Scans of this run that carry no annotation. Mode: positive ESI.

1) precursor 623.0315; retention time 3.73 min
# m/e	Relative intensity
287.9483	0.044
289.9445	0.064
331.9554	0.115
351.9601	0.077
353.9573	0.047
373.9647	0.042
393.9712	0.215
413.9779	0.150
415.9732	0.129
455.9875	0.188
457.9829	0.066
475.9951	0.232
477.9894	0.390
478.9890	0.044
540.0068	1.000
541.0097	0.112
558.0177	0.339
623.0333	0.999

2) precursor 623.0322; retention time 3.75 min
# m/e	Relative intensity
289.9427	0.075
331.9525	0.107
351.9596	0.089
353.9552	0.043
393.9691	0.199
395.9667	0.045
413.9756	0.126
415.9717	0.136
455.9864	0.192
457.9821	0.059
475.9926	0.226
477.9889	0.382
478.9871	0.047
540.0055	1.000
541.0086	0.114
558.0168	0.328
559.0166	0.044
623.0317	0.966

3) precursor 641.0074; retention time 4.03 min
# m/e	Relative intensity
101.0718	0.266
245.1604	0.252
349.8227	0.245
380.2047	0.303
501.2638	0.420
602.0165	1.000
603.0259	0.434

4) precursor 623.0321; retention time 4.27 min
# m/e	Relative intensity
287.9475	0.045
289.9434	0.056
331.9546	0.111
333.9478	0.044
351.9596	0.079
353.9549	0.048
373.9641	0.042
393.9702	0.233
413.9770	0.133
415.9718	0.143
455.9869	0.188
457.9838	0.066
475.9937	0.219
477.9890	0.359
540.0062	0.934
541.0089	0.103
558.0175	0.320
623.0319	1.000

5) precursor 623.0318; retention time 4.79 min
# m/e	Relative intensity
287.9472	0.044
289.9430	0.072
331.9527	0.109
351.9603	0.081
353.9571	0.042
393.9707	0.212
395.9646	0.043
413.9767	0.145
415.9720	0.124
455.9872	0.189
457.9824	0.059
475.9931	0.217
477.9893	0.384
478.9876	0.043
540.0060	1.000
541.0096	0.110
558.0167	0.340
623.0321	0.994

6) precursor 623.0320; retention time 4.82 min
# m/e	Relative intensity
289.9435	0.076
290.9288	0.045
331.9542	0.135
351.9608	0.085
353.9576	0.049
373.9659	0.045
393.9715	0.230
413.9778	0.157
415.9732	0.146
455.9877	0.191
457.9847	0.058
475.9943	0.221
477.9900	0.363
478.9868	0.052
540.0062	1.000
541.0089	0.120
558.0172	0.327
623.0323	0.950

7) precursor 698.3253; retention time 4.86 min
# m/e	Relative intensity
131.9792	0.045
180.1018	0.063
183.1396	0.042
189.1241	0.042
197.0616	0.048
217.0876	0.047
222.1643	0.046
229.1502	0.137
230.1090	0.102
280.1337	0.059
337.1274	0.058
447.1011	0.043
467.1176	0.045
601.3234	0.042
622.0269	1.000
623.0353	0.271
630.1957	0.054
647.2460	0.048

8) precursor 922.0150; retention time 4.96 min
# m/e	Relative intensity
110.0738	0.067
129.1025	0.049
228.1407	0.081
274.0870	0.062
280.1642	0.049
301.1426	0.124
331.1248	0.052
386.9280	0.048
431.1597	0.056
456.2357	0.055
566.1523	0.051
582.2959	0.048
612.4600	0.058
622.0209	0.059
677.9943	0.053
789.9802	0.080
790.0222	0.078
922.0163	1.000

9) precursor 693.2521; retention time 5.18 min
# m/e	Relative intensity
110.0690	0.075
120.0820	0.080
150.0833	0.075
152.0573	0.124
155.1178	0.082
183.0804	0.073
199.1079	0.127
227.1048	0.156
244.1288	0.074
288.9613	0.088
321.1588	0.308
344.1762	0.112
349.1497	0.076
475.3014	0.073
478.1929	0.184
576.1703	0.099
595.2806	0.087
622.0300	1.000

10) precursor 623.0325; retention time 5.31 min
# m/e	Relative intensity
289.9428	0.072
311.9466	0.041
331.9534	0.116
351.9597	0.075
353.9561	0.048
373.9651	0.042
393.9712	0.219
413.9767	0.153
415.9734	0.137
455.9876	0.172
457.9837	0.063
475.9944	0.228
477.9893	0.372
540.0065	0.985
541.0067	0.125
558.0170	0.322
559.0189	0.043
623.0319	1.000

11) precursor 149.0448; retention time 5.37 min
# m/e	Relative intensity
133.0118	1.000

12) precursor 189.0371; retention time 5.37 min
# m/e	Relative intensity
97.9905	0.033
133.0121	0.102
149.0447	0.076
151.0246	0.185
152.0202	0.033
167.0545	0.174
168.0550	0.051
168.8766	0.034
169.0345	1.000
171.0309	0.044

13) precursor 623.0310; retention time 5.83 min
# m/e	Relative intensity
287.9467	0.047
289.9413	0.061
329.9578	0.042
331.9542	0.094
351.9588	0.082
353.9546	0.048
393.9702	0.209
413.9771	0.139
415.9736	0.131
455.9876	0.200
457.9832	0.068
475.9946	0.219
477.9896	0.359
478.9908	0.043
540.0062	1.000
541.0107	0.109
558.0175	0.311
623.0327	0.983

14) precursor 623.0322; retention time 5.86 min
# m/e	Relative intensity
287.9492	0.048
289.9420	0.066
290.9269	0.045
331.9537	0.115
351.9600	0.094
353.9547	0.051
393.9706	0.205
413.9782	0.139
415.9723	0.126
455.9870	0.191
457.9840	0.068
475.9927	0.215
477.9892	0.366
478.9866	0.046
540.0052	1.000
541.0083	0.104
558.0159	0.360
623.0310	0.929

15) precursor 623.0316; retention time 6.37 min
# m/e	Relative intensity
287.9474	0.044
289.9424	0.061
331.9537	0.110
351.9604	0.093
353.9547	0.060
373.9648	0.051
393.9703	0.231
413.9765	0.153
415.9720	0.142
455.9872	0.210
457.9829	0.075
475.9945	0.224
477.9891	0.402
478.9857	0.045
540.0063	0.995
541.0105	0.118
558.0176	0.353
623.0331	1.000

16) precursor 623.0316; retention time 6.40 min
# m/e	Relative intensity
289.9430	0.064
290.9250	0.047
331.9545	0.118
351.9601	0.076
353.9557	0.047
393.9708	0.212
413.9769	0.142
415.9716	0.122
455.9865	0.193
457.9842	0.056
475.9927	0.222
477.9893	0.369
478.9894	0.047
540.0068	1.000
541.0090	0.120
558.0169	0.312
559.0207	0.048
623.0321	0.967

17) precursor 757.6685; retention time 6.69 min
# m/e	Relative intensity
129.1012	0.185
176.0360	1.000
199.1808	0.209
200.1009	0.228
201.1216	0.543
219.0783	0.357
229.1165	0.449
244.0912	0.253
247.0741	0.717
264.0990	0.418
284.1582	0.237
357.1246	0.321
357.1732	0.205
375.1313	0.388
472.1461	0.263
473.1392	0.216
490.1581	0.812
603.2466	0.293

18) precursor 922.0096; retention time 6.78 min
# m/e	Relative intensity
167.0355	0.092
199.0954	0.059
204.0771	0.063
229.1554	0.148
230.1091	0.076
232.0811	0.110
245.1133	0.091
265.1086	0.059
274.0838	0.065
312.1586	0.078
332.1558	0.059
425.2054	0.059
447.1299	0.062
483.2341	0.061
595.0505	0.060
677.9866	0.069
807.7050	0.067
922.0117	1.000

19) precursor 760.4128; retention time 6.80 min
# m/e	Relative intensity
129.1001	0.288
159.0905	0.198
176.0368	1.000
187.1437	0.218
199.1756	0.188
200.1049	0.430
201.1258	0.385
219.0808	0.214
227.0694	0.185
229.1182	0.273
244.0920	0.315
247.0735	0.653
264.1047	0.342
286.1399	0.354
375.1320	0.278
472.1501	0.226
490.1576	0.538
492.1639	0.220

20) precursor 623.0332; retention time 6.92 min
# m/e	Relative intensity
287.9488	0.045
289.9454	0.071
290.9300	0.046
331.9551	0.128
351.9612	0.075
373.9669	0.047
393.9725	0.248
395.9661	0.044
413.9774	0.131
415.9735	0.146
455.9901	0.214
457.9832	0.076
475.9951	0.173
477.9902	0.397
540.0080	1.000
541.0079	0.114
558.0168	0.305
623.0326	0.978

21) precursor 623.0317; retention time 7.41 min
# m/e	Relative intensity
287.9492	0.050
289.9445	0.064
291.9393	0.049
329.9587	0.047
331.9549	0.109
351.9595	0.091
393.9702	0.229
413.9770	0.145
415.9711	0.129
455.9874	0.199
457.9825	0.060
475.9935	0.215
477.9890	0.335
478.9876	0.048
540.0056	1.000
541.0082	0.097
558.0167	0.340
623.0319	0.957

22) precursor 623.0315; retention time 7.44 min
# m/e	Relative intensity
287.9465	0.050
289.9441	0.060
290.9282	0.049
331.9550	0.125
351.9597	0.075
353.9575	0.047
393.9718	0.210
413.9786	0.142
415.9740	0.115
455.9881	0.185
457.9846	0.067
475.9952	0.209
477.9904	0.385
540.0071	1.000
541.0089	0.103
558.0181	0.319
559.0241	0.044
623.0333	0.946

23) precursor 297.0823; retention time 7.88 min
# m/e	Relative intensity
191.0020	0.020
207.0323	0.028
225.0439	0.309
226.0421	0.027
227.0167	0.027
229.0071	0.021
247.0116	0.034
248.9826	0.034
265.0202	0.094
266.0184	0.036
266.9992	0.620
267.9979	0.140
268.9983	0.051
281.0494	0.217
282.0511	0.047
283.0298	1.000
284.0290	0.243
285.0268	0.214

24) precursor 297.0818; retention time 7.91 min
# m/e	Relative intensity
207.0334	0.035
225.0418	0.473
226.0439	0.048
227.0211	0.106
247.0083	0.040
248.9884	0.094
257.2435	0.035
265.0200	0.210
267.0005	0.771
267.9990	0.185
268.9724	0.052
281.0523	0.243
282.0513	0.057
283.0297	1.000
284.0304	0.174
285.0182	0.139
286.0162	0.052
295.1439	0.038

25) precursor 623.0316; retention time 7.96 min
# m/e	Relative intensity
269.9374	0.044
287.9473	0.052
289.9437	0.059
331.9539	0.120
351.9623	0.083
353.9544	0.045
373.9647	0.047
393.9709	0.220
413.9775	0.141
415.9718	0.142
455.9878	0.181
457.9851	0.070
475.9946	0.206
477.9896	0.366
540.0069	0.968
541.0088	0.117
558.0171	0.317
623.0320	1.000

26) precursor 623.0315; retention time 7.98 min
# m/e	Relative intensity
289.9449	0.063
291.9391	0.041
329.9573	0.042
331.9529	0.110
351.9596	0.093
353.9544	0.042
373.9648	0.041
393.9708	0.227
413.9767	0.151
415.9731	0.130
455.9853	0.209
457.9836	0.076
475.9940	0.225
477.9886	0.380
540.0056	1.000
541.0102	0.119
558.0162	0.334
623.0303	0.989

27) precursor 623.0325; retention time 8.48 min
# m/e	Relative intensity
289.9431	0.068
331.9543	0.132
351.9602	0.101
353.9560	0.047
373.9646	0.047
393.9721	0.236
395.9686	0.049
413.9768	0.160
415.9740	0.136
455.9875	0.219
457.9849	0.064
475.9947	0.252
477.9897	0.406
478.9895	0.046
540.0070	1.000
541.0103	0.129
558.0184	0.354
623.0336	0.958

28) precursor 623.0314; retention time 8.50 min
# m/e	Relative intensity
287.9473	0.049
289.9426	0.077
291.9396	0.045
331.9533	0.121
351.9603	0.106
353.9541	0.046
393.9699	0.217
413.9760	0.146
415.9720	0.127
455.9880	0.167
457.9818	0.081
475.9935	0.208
477.9890	0.385
478.9845	0.045
540.0062	0.974
541.0085	0.110
558.0161	0.322
623.0309	1.000

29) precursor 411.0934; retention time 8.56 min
# m/e	Relative intensity
97.0678	0.064
111.0477	0.067
140.0700	0.113
178.0975	0.065
209.0792	0.067
210.1199	0.067
223.0593	0.068
225.0372	0.077
227.0435	0.170
228.0403	0.071
229.0175	0.081
300.0667	0.064
301.0601	0.175
302.0607	0.068
303.0525	0.067
351.1968	0.085
364.1579	0.084
411.0955	1.000

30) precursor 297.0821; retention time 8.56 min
# m/e	Relative intensity
95.0486	0.046
221.1866	0.078
225.0413	0.322
226.0481	0.074
227.0298	0.087
248.9884	0.057
249.9888	0.060
250.1645	0.047
265.0210	0.184
266.9977	0.595
267.9981	0.080
268.9802	0.058
281.0522	0.214
282.0551	0.066
283.0304	1.000
284.0330	0.277
285.0244	0.192
295.1011	0.047

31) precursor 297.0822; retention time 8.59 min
# m/e	Relative intensity
115.0233	0.111
123.1192	0.139
135.1171	0.092
221.1656	0.093
225.0468	0.482
226.0507	0.096
248.9866	0.145
251.1342	0.111
254.9693	0.104
265.0204	0.340
266.0174	0.139
266.9972	0.952
268.9961	0.145
281.0569	0.227
283.0292	1.000
284.0309	0.307
285.0295	0.254
295.1793	0.105

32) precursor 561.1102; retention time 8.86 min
# m/e	Relative intensity
109.1031	0.052
188.0263	0.057
203.0550	0.059
223.0662	0.105
225.0592	0.067
227.0394	0.086
281.2966	0.064
282.2745	0.105
310.3084	0.072
352.0485	0.049
358.0694	0.062
463.1768	0.056
559.5200	0.092
561.1130	1.000

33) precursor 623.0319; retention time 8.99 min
# m/e	Relative intensity
289.9435	0.071
291.9385	0.041
331.9538	0.112
333.9487	0.049
351.9592	0.082
353.9561	0.047
393.9701	0.206
395.9655	0.041
413.9771	0.145
415.9736	0.131
455.9871	0.229
457.9845	0.069
475.9922	0.216
477.9890	0.402
540.0057	0.994
541.0093	0.117
558.0170	0.343
623.0317	1.000

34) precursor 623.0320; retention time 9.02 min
# m/e	Relative intensity
287.9478	0.041
289.9431	0.056
290.9264	0.041
331.9524	0.104
351.9609	0.092
353.9582	0.044
393.9712	0.198
413.9769	0.131
415.9738	0.143
455.9863	0.187
457.9846	0.058
475.9945	0.210
477.9903	0.391
478.9885	0.055
540.0068	0.987
541.0111	0.102
558.0169	0.307
623.0331	1.000

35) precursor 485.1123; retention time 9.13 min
# m/e	Relative intensity
169.0529	0.039
211.0179	0.040
223.0612	0.055
224.0618	0.135
225.0548	0.238
226.0416	0.175
227.0419	0.218
228.0533	0.041
283.0447	0.042
286.0272	0.045
299.0641	0.128
300.0610	0.073
301.0569	0.204
302.0573	0.103
303.0529	0.046
357.0711	0.034
442.3313	0.036
485.1116	1.000

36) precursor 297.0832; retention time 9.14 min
# m/e	Relative intensity
124.0384	0.053
207.0358	0.073
222.1643	0.050
225.0419	0.451
226.0451	0.049
227.0215	0.091
247.0127	0.137
250.1665	0.064
254.2866	0.057
265.0286	0.088
266.9995	0.536
267.9981	0.144
268.9986	0.069
281.0545	0.167
283.0309	1.000
284.0271	0.226
285.0311	0.161
295.2207	0.059

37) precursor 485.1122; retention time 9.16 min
# m/e	Relative intensity
169.0522	0.029
209.0362	0.028
224.0699	0.065
225.0474	0.213
226.0428	0.157
227.0412	0.209
228.0433	0.055
229.0193	0.043
229.0536	0.030
281.0532	0.037
283.0424	0.033
287.0082	0.058
299.0600	0.141
300.0659	0.067
301.0640	0.200
302.0635	0.074
357.0634	0.031
485.1132	1.000

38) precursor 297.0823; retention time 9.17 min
# m/e	Relative intensity
112.0770	0.084
207.0295	0.061
222.1259	0.058
225.0425	0.197
226.0430	0.125
227.0271	0.095
247.0172	0.068
248.9873	0.105
250.1629	0.076
252.1225	0.056
265.0198	0.345
266.9972	0.327
267.9939	0.083
268.9937	0.108
281.0533	0.230
283.0284	1.000
284.0334	0.148
285.0312	0.240

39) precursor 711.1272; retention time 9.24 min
# m/e	Relative intensity
123.0770	0.044
223.0616	0.063
224.0663	0.057
225.0611	0.063
285.0031	0.059
287.0048	0.046
299.0611	0.070
302.0461	0.042
344.9733	0.064
349.1157	0.046
357.0699	0.098
361.0228	0.052
362.0305	0.053
362.9935	0.043
386.2496	0.045
415.0384	0.051
709.4927	0.053
711.1250	1.000

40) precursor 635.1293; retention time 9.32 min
# m/e	Relative intensity
127.1518	0.033
223.0610	0.045
224.0663	0.037
225.0425	0.088
227.0337	0.056
266.9976	0.035
285.0121	0.034
286.0252	0.045
299.0617	0.200
300.0600	0.099
301.0617	0.107
321.2360	0.043
355.0705	0.051
356.0751	0.079
357.0711	0.109
358.0638	0.041
359.0195	0.040
635.1259	1.000

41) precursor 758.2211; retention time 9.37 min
# m/e	Relative intensity
167.0557	0.513
169.0492	0.110
225.0450	0.189
239.0974	0.427
281.0497	0.167
299.0617	1.000
300.0672	0.229
301.0633	0.141
355.0714	0.338
356.0711	0.174
359.0290	0.766
360.0297	0.182
361.0221	0.118
415.0348	0.316
429.0870	0.100
430.0866	0.096
503.1068	0.158
504.1088	0.136

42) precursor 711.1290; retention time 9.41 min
# m/e	Relative intensity
223.0615	0.038
240.1019	0.038
245.1138	0.041
287.0078	0.042
299.0649	0.059
346.9748	0.040
357.0646	0.102
358.0542	0.055
359.0416	0.053
360.0276	0.091
361.0269	0.089
363.0208	0.038
381.2816	0.042
389.1515	0.045
427.2609	0.047
693.1401	0.053
707.4935	0.116
711.1271	1.000

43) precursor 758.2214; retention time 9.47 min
# m/e	Relative intensity
149.0435	0.100
167.0551	0.563
168.0590	0.086
225.0418	0.216
239.0953	0.503
281.0524	0.123
299.0606	1.000
300.0634	0.286
301.0582	0.215
344.9745	0.127
355.0711	0.233
359.0329	0.489
360.0218	0.160
361.0267	0.107
415.0379	0.235
416.0358	0.101
429.0860	0.191
504.1206	0.101

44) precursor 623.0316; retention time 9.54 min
# m/e	Relative intensity
287.9469	0.044
289.9438	0.081
331.9533	0.116
351.9591	0.094
353.9537	0.057
393.9709	0.215
395.9662	0.044
413.9770	0.139
415.9723	0.134
455.9869	0.206
457.9841	0.064
475.9930	0.240
477.9887	0.364
540.0056	0.982
541.0092	0.117
558.0159	0.340
559.0176	0.045
623.0316	1.000

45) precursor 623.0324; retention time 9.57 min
# m/e	Relative intensity
287.9466	0.044
289.9432	0.067
290.9280	0.047
329.9567	0.044
331.9536	0.121
351.9597	0.081
353.9555	0.049
393.9694	0.226
413.9762	0.132
415.9711	0.127
455.9871	0.204
457.9822	0.066
475.9947	0.196
477.9901	0.344
540.0068	1.000
541.0092	0.131
558.0167	0.319
623.0326	0.975

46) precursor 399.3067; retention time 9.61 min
# m/e	Relative intensity
95.0919	0.046
105.0713	0.071
125.0626	0.041
126.0883	0.041
144.0154	0.045
149.0248	0.042
173.0751	0.039
177.1676	0.043
200.0885	0.041
204.0554	0.041
265.1503	0.058
285.8537	0.038
291.1662	0.161
336.2260	0.153
337.2239	0.050
354.1918	0.045
396.3372	0.038
399.3096	1.000

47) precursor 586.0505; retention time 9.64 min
# m/e	Relative intensity
99.0825	0.070
123.1154	0.090
130.0671	0.055
153.1292	0.063
246.9207	0.058
266.9387	0.057
274.9276	0.054
275.0970	0.058
304.1306	0.064
393.3383	0.056
393.9724	0.096
396.9557	0.056
457.9883	0.056
474.3020	0.056
475.9969	0.093
558.0206	1.000
559.0217	0.088
586.0563	0.323

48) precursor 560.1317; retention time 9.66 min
# m/e	Relative intensity
223.0639	0.055
224.0621	0.180
225.0487	0.123
226.0467	0.123
227.0414	0.188
228.0405	0.074
285.0130	0.085
287.0072	0.118
288.0102	0.077
299.0591	0.056
300.0605	0.088
301.0583	0.164
302.0616	0.118
305.0162	0.061
356.0692	0.055
357.0674	0.112
358.0673	0.153
560.1328	1.000

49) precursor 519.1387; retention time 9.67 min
# m/e	Relative intensity
149.0440	0.099
167.0553	0.766
168.0600	0.068
225.0430	0.107
239.0912	0.096
281.0495	0.113
282.0569	0.058
283.0368	0.102
299.0624	1.000
300.0616	0.290
301.0592	0.115
326.9659	0.064
341.0173	0.051
342.9998	0.064
344.9737	0.242
359.0300	0.078
367.9911	0.048
517.3799	0.070

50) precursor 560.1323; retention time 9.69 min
# m/e	Relative intensity
223.0659	0.063
224.0659	0.064
225.0474	0.127
226.0394	0.038
226.0659	0.043
227.0405	0.097
228.0347	0.038
287.0065	0.060
288.0100	0.052
300.0742	0.043
301.0615	0.126
302.0616	0.060
303.0541	0.046
357.0669	0.099
358.0708	0.057
359.0743	0.043
517.2756	0.039
560.1321	1.000

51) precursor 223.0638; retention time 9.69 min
# m/e	Relative intensity
112.0540	0.258
138.1263	0.245
140.1097	0.258
169.0312	0.325
177.9583	0.436
182.1002	0.235
184.0596	0.232
205.1243	0.319
207.0311	1.000

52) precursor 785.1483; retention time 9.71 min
# m/e	Relative intensity
161.0962	0.050
211.0924	0.061
223.0641	0.084
225.0556	0.067
241.1060	0.098
287.0054	0.049
299.0605	0.061
300.0678	0.058
356.0722	0.086
358.0651	0.061
359.0336	0.058
360.0264	0.126
415.0312	0.063
416.0449	0.054
417.0359	0.071
420.9872	0.093
491.0323	0.063
785.1421	1.000

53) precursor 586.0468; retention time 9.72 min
# m/e	Relative intensity
132.1016	0.056
169.0550	0.083
176.0727	0.056
181.0798	0.067
183.1442	0.055
263.0537	0.056
309.9429	0.057
313.2851	0.062
413.9816	0.063
455.9807	0.105
475.9995	0.114
476.9971	0.077
494.0024	0.050
527.2640	0.056
558.0170	1.000
559.0201	0.083
584.4066	0.054
586.0515	0.229

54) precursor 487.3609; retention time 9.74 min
# m/e	Relative intensity
132.1013	0.051
152.0776	0.039
162.0718	0.036
211.0291	0.066
222.0619	0.042
222.1970	0.041
227.0189	0.038
256.1125	0.036
303.1681	0.052
305.1026	0.036
305.1986	0.042
306.1714	0.072
352.1102	0.036
444.3508	0.160
445.3537	0.046
450.3393	0.038
485.3692	0.041
487.3608	1.000

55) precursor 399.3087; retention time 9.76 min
# m/e	Relative intensity
109.0618	0.033
111.0370	0.031
125.0041	0.035
126.0838	0.039
177.0889	0.031
207.1205	0.031
229.2136	0.031
233.1052	0.052
240.1274	0.031
250.9754	0.030
279.2052	0.032
291.1667	0.112
292.1726	0.070
336.2221	0.087
337.2283	0.031
347.0781	0.031
397.2960	0.073
399.3084	1.000

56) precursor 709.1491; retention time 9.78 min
# m/e	Relative intensity
223.0632	0.218
224.0629	0.107
225.0537	0.089
227.0423	0.076
287.0078	0.072
299.0610	0.257
300.0630	0.215
301.0592	0.157
355.0731	0.140
356.0779	0.094
357.0689	0.250
358.0639	0.124
360.0287	0.089
361.0261	0.088
374.0905	0.070
429.0926	0.071
430.0821	0.067
709.1462	1.000

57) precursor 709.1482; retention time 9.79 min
# m/e	Relative intensity
223.0640	0.297
224.0615	0.055
285.0081	0.049
287.0085	0.077
299.0551	0.124
300.0640	0.081
301.0556	0.108
355.0680	0.169
356.0708	0.161
357.0655	0.263
358.0734	0.109
361.0340	0.087
371.0963	0.052
373.0975	0.049
375.0727	0.063
430.0848	0.043
431.0811	0.091
709.1478	1.000

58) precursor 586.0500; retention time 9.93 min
# m/e	Relative intensity
125.9877	0.070
132.1037	0.057
168.0004	0.099
182.0716	0.067
249.1069	0.058
282.2904	0.100
295.0814	0.058
329.9472	0.081
353.1516	0.065
395.9781	0.059
412.1121	0.059
433.9832	0.076
455.9871	0.145
475.9959	0.123
476.9980	0.076
558.0214	1.000
559.0154	0.165
583.2708	0.073

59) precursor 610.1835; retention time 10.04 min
# m/e	Relative intensity
167.0559	0.323
221.0833	0.114
239.0955	0.724
240.0966	0.114
241.0929	0.081
285.0113	0.523
286.0100	0.124
299.0614	0.585
300.0667	0.182
303.0207	0.230
344.9773	0.165
355.0705	1.000
356.0702	0.271
357.0686	0.165
373.0819	0.126
415.0358	0.125
418.9967	0.287
419.9938	0.114

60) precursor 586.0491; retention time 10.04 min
# m/e	Relative intensity
132.1029	0.114
146.9789	0.077
175.0128	0.074
252.1362	0.087
270.0051	0.079
351.9711	0.076
391.9937	0.081
393.9724	0.144
413.9739	0.147
414.9724	0.098
455.9845	0.222
475.9947	0.224
493.9987	0.081
541.3082	0.078
558.0177	1.000
559.0222	0.157
584.1381	0.097
586.0499	0.502

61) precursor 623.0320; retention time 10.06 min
# m/e	Relative intensity
269.9374	0.047
289.9429	0.065
329.9587	0.043
331.9520	0.119
351.9582	0.069
373.9641	0.045
393.9699	0.212
395.9667	0.044
413.9760	0.126
415.9714	0.142
455.9867	0.174
457.9804	0.061
475.9934	0.208
477.9897	0.371
540.0050	0.973
541.0084	0.112
558.0161	0.300
623.0306	1.000

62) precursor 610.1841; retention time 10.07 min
# m/e	Relative intensity
149.0449	0.090
167.0551	0.410
221.0839	0.108
225.0421	0.113
239.0946	0.663
240.0952	0.125
285.0093	0.522
286.0095	0.127
299.0611	0.572
300.0621	0.161
303.0188	0.177
344.9767	0.126
355.0694	1.000
356.0707	0.328
357.0670	0.159
373.0788	0.110
415.0359	0.088
418.9950	0.218

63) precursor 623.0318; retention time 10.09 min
# m/e	Relative intensity
287.9482	0.041
289.9441	0.066
290.9276	0.045
331.9547	0.126
351.9589	0.073
353.9547	0.052
393.9709	0.232
395.9671	0.045
413.9771	0.130
415.9732	0.130
455.9873	0.193
457.9843	0.064
475.9939	0.234
477.9895	0.362
540.0062	1.000
541.0096	0.113
558.0168	0.327
623.0336	0.856

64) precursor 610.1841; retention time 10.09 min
# m/e	Relative intensity
167.0559	0.295
221.0853	0.081
225.0434	0.088
239.0952	0.698
240.0960	0.135
285.0099	0.494
286.0103	0.126
287.0058	0.079
299.0612	0.607
300.0623	0.140
303.0199	0.160
344.9764	0.103
355.0703	1.000
356.0707	0.324
357.0680	0.196
373.0810	0.100
415.0357	0.093
418.9965	0.217

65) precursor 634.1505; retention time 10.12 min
# m/e	Relative intensity
223.0623	0.170
224.0668	0.120
225.0431	0.164
225.0585	0.134
227.0412	0.093
285.0115	0.112
287.0069	0.180
299.0633	0.132
300.0642	0.171
301.0599	0.239
302.0645	0.111
355.0698	0.110
356.0703	0.166
357.0683	0.286
358.0695	0.257
359.0698	0.151
361.0255	0.134
634.1510	1.000

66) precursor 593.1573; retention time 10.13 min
# m/e	Relative intensity
167.0566	0.362
168.0536	0.137
239.0942	0.689
240.0985	0.162
281.0490	0.157
285.0093	1.000
286.0080	0.202
287.0070	0.156
299.0618	0.985
300.0641	0.377
303.0194	0.382
310.3049	0.201
344.9770	0.140
355.0702	0.967
356.0671	0.345
357.0717	0.184
373.0903	0.185
418.9961	0.320

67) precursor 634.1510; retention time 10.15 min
# m/e	Relative intensity
223.0639	0.145
224.0667	0.115
225.0599	0.238
226.0409	0.169
227.0427	0.118
287.0072	0.117
299.0595	0.166
300.0601	0.118
301.0576	0.251
302.0612	0.149
355.0693	0.102
356.0707	0.277
357.0671	0.477
358.0678	0.302
359.0664	0.199
361.0206	0.208
362.0276	0.103
634.1512	1.000

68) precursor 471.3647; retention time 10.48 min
# m/e	Relative intensity
148.0831	0.056
149.1326	0.094
203.1476	0.041
234.9949	0.039
251.0547	0.046
267.1354	0.043
269.2168	0.042
287.1675	0.046
333.1853	0.042
381.2422	0.043
469.3394	0.053
471.3655	1.000

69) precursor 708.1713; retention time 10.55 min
# m/e	Relative intensity
167.0551	0.102
223.0644	0.180
224.0641	0.123
225.0594	0.155
286.0095	0.116
287.0080	0.123
299.0624	0.202
300.0643	0.165
301.0611	0.253
355.0679	0.212
356.0720	0.282
357.0684	0.440
358.0690	0.226
359.0271	0.169
360.0310	0.155
361.0236	0.264
362.0251	0.110
708.1691	1.000

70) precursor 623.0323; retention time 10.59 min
# m/e	Relative intensity
269.9358	0.051
289.9424	0.061
290.9289	0.049
331.9535	0.126
351.9597	0.079
373.9624	0.045
393.9692	0.203
413.9767	0.158
415.9713	0.141
455.9865	0.179
457.9832	0.054
475.9939	0.215
477.9884	0.382
478.9904	0.043
540.0061	1.000
541.0081	0.100
558.0160	0.348
623.0316	0.922

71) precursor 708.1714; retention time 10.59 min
# m/e	Relative intensity
223.0633	0.303
225.0588	0.223
285.0112	0.135
287.0090	0.210
299.0638	0.251
300.0644	0.181
301.0598	0.224
302.0604	0.140
355.0705	0.236
356.0716	0.275
357.0688	0.500
358.0694	0.327
359.0322	0.129
359.0663	0.133
360.0312	0.158
361.0283	0.292
362.0272	0.175
708.1713	1.000

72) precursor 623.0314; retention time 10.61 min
# m/e	Relative intensity
289.9433	0.056
329.9577	0.050
331.9523	0.140
351.9598	0.070
373.9615	0.050
393.9688	0.185
395.9668	0.044
413.9751	0.152
415.9695	0.116
455.9862	0.169
457.9838	0.057
475.9925	0.219
477.9882	0.381
478.9857	0.043
540.0059	0.950
541.0082	0.106
558.0157	0.334
623.0331	1.000

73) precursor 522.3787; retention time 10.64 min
# m/e	Relative intensity
132.1003	0.105
149.0233	1.000
150.0272	0.075
167.0376	0.058
177.0540	0.022
202.0676	0.024
217.0328	0.023
281.2929	0.019
311.2915	0.019
347.0046	0.019
347.1764	0.028
394.2175	0.019
412.9679	0.019
463.2001	0.020

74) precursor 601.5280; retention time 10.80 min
# m/e	Relative intensity
103.0530	0.055
107.0833	0.057
123.0837	0.062
133.0873	0.060
139.0799	0.055
181.1399	0.051
229.1563	0.068
233.0719	0.051
267.1103	0.050
282.2826	0.058
465.2254	0.064
489.3707	0.050
531.2852	0.054
558.0170	0.057
558.5119	0.058
601.5324	1.000

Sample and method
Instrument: maXis
Study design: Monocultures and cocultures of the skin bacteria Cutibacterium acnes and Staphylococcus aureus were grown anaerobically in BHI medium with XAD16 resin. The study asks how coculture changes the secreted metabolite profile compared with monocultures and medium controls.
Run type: blank
Method: C18 reversed phase, maXis Q-TOF, ESI positive
Data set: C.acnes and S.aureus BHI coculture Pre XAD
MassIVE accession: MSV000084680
